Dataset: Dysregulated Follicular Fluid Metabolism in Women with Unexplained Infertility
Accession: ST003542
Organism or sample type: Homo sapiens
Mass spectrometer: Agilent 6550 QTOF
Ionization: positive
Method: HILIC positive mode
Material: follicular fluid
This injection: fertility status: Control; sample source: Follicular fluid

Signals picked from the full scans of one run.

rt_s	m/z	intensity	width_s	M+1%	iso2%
865	112.0745	1.8e4	396	-	-
871	292.0997	1.6e4	24	-	-
871	310.1105	1.3e4	24	-	-
878	276.1158	2.9e4	23	19	-
881	249.0743	9.7e4	358	-	-
886	235.0593	7.0e5	342	10	3
886	283.1292	6.0e4	400	15	-
886	333.1056	2.4e4	252	16	-
886	423.2229	1.9e4	383	27	-
886	326.1713	1.8e4	254	24	8
886	440.2480	1.8e4	49	28	-
886	305.1108	1.3e4	44	20	-
890	148.0588	7.0e4	25	6	-
890	130.0485	5.6e4	29	5	-
890	352.1862	2.4e4	394	21	-
890	369.2121	2.4e4	44	22	7
890	298.1765	2.0e4	40	19	-
890	368.1811	1.7e4	403	-	-
890	397.2075	1.4e4	261	24	12
890	308.1606	1.3e4	270	-	-
890	324.1897	1.2e4	108	-	-
894	354.1661	2.6e4	399	-	-
903	275.0986	3.9e4	635	-	-
936	426.2223	1.4e4	325	-	-
947	118.0854	7.8e4	367	-	-
985	175.0881	5.8e4	376	-	-
989	158.0616	8.0e4	371	-	-
989	274.2712	2.6e4	39	18	-
993	601.4350	2.6e4	14	65	-
993	150.1261	2.6e4	372	11	-
993	579.4208	2.6e4	18	61	-
993	788.6023	2.5e4	14	41	-
993	557.4092	2.5e4	14	57	-
993	832.6278	2.5e4	18	-	-
993	744.5760	2.3e4	14	-	-
993	876.6538	2.1e4	14	-	-
993	645.4607	2.1e4	14	68	-
993	623.4470	2.0e4	14	76	-
993	700.5505	1.9e4	18	-	-
993	920.6794	1.8e4	14	-	-
